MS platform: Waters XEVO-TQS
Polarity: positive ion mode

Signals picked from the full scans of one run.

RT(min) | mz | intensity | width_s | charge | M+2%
3.86 | 115.861 | 3.1e6 | 8 | - | -
3.86 | 227.294 | 3.0e6 | 7 | - | -
3.86 | 218.974 | 2.9e6 | 11 | - | -
3.88 | 127.574 | 3.2e6 | 13 | - | -
3.88 | 128.278 | 2.9e6 | 10 | - | -
3.88 | 129.814 | 2.8e6 | 14 | - | -
3.89 | 123.670 | 3.5e6 | 16 | - | -
3.89 | 198.812 | 3.1e6 | 24 | - | -
3.91 | 226.974 | 3.8e6 | 52 | - | -
3.91 | 87.891 | 3.7e6 | 25 | - | -
3.91 | 226.910 | 3.4e6 | 30 | - | -
3.91 | 144.024 | 3.0e6 | 11 | - | -
3.91 | 161.369 | 2.8e6 | 8 | - | -
3.91 | 118.934 | 2.5e6 | 11 | - | -
3.93 | 164.377 | 3.6e6 | 20 | - | -
3.93 | 140.375 | 3.3e6 | 15 | - | -
3.93 | 198.684 | 2.8e6 | 15 | - | -
3.94 | 143.768 | 3.5e6 | 13 | - | -
3.94 | 129.942 | 3.5e6 | 8 | - | -
3.94 | 144.600 | 2.9e6 | 7 | - | -
3.94 | 198.748 | 2.8e6 | 10 | - | -
3.94 | 219.038 | 2.7e6 | 11 | - | -
3.94 | 102.036 | 2.7e6 | 8 | - | -
3.94 | 143.703 | 2.6e6 | 6 | - | -
3.96 | 58.449 | 3.7e6 | 14 | - | -
3.96 | 133.975 | 3.0e6 | 10 | - | -
3.98 | 218.782 | 3.2e6 | 25 | - | -
3.99 | 193.243 | 3.6e6 | 15 | - | -
3.99 | 165.273 | 3.1e6 | 9 | - | -
4.01 | 144.792 | 3.7e6 | 53 | - | -
4.01 | 103.764 | 2.9e6 | 10 | - | -
4.01 | 60.497 | 2.6e6 | 6 | - | -
4.01 | 103.828 | 2.3e6 | 6 | - | -
4.03 | 61.201 | 3.4e6 | 50 | - | -
4.03 | 199.324 | 2.8e6 | 9 | - | -
4.04 | 96.276 | 3.7e6 | 27 | - | -
4.04 | 150.104 | 3.5e6 | 13 | - | -
4.04 | 140.695 | 3.0e6 | 18 | - | -
4.06 | 282.595 | 3.5e6 | 33 | - | -
4.06 | 123.542 | 2.7e6 | 6 | - | -
4.08 | 97.684 | 3.7e6 | 14 | - | -
4.08 | 199.068 | 3.5e6 | 15 | - | -
4.08 | 101.972 | 3.4e6 | 23 | - | -
4.08 | 129.878 | 3.3e6 | 19 | - | -
4.08 | 115.733 | 3.2e6 | 21 | - | -
4.08 | 183.387 | 3.0e6 | 20 | - | -
4.08 | 198.748 | 2.5e6 | 8 | - | -
4.09 | 282.467 | 3.6e6 | 17 | - | -
4.09 | 87.827 | 3.3e6 | 21 | - | -
4.09 | 227.102 | 3.1e6 | 7 | - | -
4.09 | 132.951 | 2.7e6 | 7 | - | -
4.09 | 119.062 | 2.3e6 | 10 | - | -
4.11 | 149.912 | 3.3e6 | 19 | - | -
4.11 | 176.410 | 3.0e6 | 10 | - | -
4.11 | 141.015 | 2.8e6 | 17 | - | -
4.13 | 87.379 | 2.7e6 | 4 | - | -
4.13 | 172.762 | 2.5e6 | 9 | - | -
4.14 | 132.119 | 3.6e6 | 8 | - | -
4.14 | 144.600 | 3.4e6 | 16 | - | -
4.14 | 218.910 | 3.3e6 | 35 | - | -
4.14 | 133.847 | 2.9e6 | 10 | - | -
4.16 | 283.171 | 3.6e6 | 54 | - | -
4.16 | 199.004 | 3.3e6 | 11 | - | -
4.16 | 115.925 | 2.9e6 | 22 | - | -
4.18 | 133.079 | 2.7e6 | 13 | - | -
4.19 | 282.595 | 3.8e6 | 16 | - | -
4.19 | 143.960 | 3.5e6 | 11 | - | -
4.19 | 219.038 | 3.5e6 | 12 | - | -
4.21 | 110.485 | 3.6e6 | 25 | - | -
4.21 | 160.409 | 3.4e6 | 13 | - | -
4.23 | 200.220 | 3.5e6 | 24 | - | -
4.24 | 226.974 | 3.6e6 | 20 | - | -
4.24 | 142.551 | 3.4e6 | 31 | - | -
4.24 | 142.487 | 3.4e6 | 26 | - | -
4.24 | 128.278 | 3.2e6 | 29 | - | -
4.24 | 121.302 | 2.9e6 | 8 | - | -
4.26 | 145.176 | 3.8e6 | 9 | - | -
4.26 | 116.181 | 3.2e6 | 13 | - | -
4.26 | 142.999 | 3.1e6 | 15 | - | -
4.26 | 84.883 | 2.9e6 | 11 | - | -
4.26 | 227.102 | 2.7e6 | 11 | - | -
4.28 | 129.814 | 3.3e6 | 22 | - | -
4.28 | 115.861 | 3.3e6 | 7 | - | -
4.28 | 161.369 | 3.2e6 | 25 | - | -
4.28 | 115.669 | 3.1e6 | 8 | - | -
4.28 | 88.083 | 3.0e6 | 8 | - | -
4.28 | 99.284 | 2.9e6 | 8 | - | -
4.29 | 117.461 | 3.5e6 | 18 | - | -
4.29 | 143.832 | 2.8e6 | 15 | - | -
4.31 | 149.720 | 3.4e6 | 11 | - | -
4.31 | 129.622 | 2.8e6 | 4 | - | -
4.33 | 150.040 | 3.7e6 | 23 | - | -
4.33 | 141.015 | 3.1e6 | 23 | - | -
4.34 | 218.974 | 3.2e6 | 19 | - | -
4.34 | 117.589 | 3.2e6 | 13 | - | -
4.34 | 172.826 | 2.9e6 | 12 | - | -
4.36 | 226.718 | 3.2e6 | 33 | - | -
4.36 | 283.235 | 2.7e6 | 11 | - | -
4.38 | 143.063 | 3.7e6 | 47 | - | -
4.38 | 198.940 | 3.6e6 | 28 | - | -
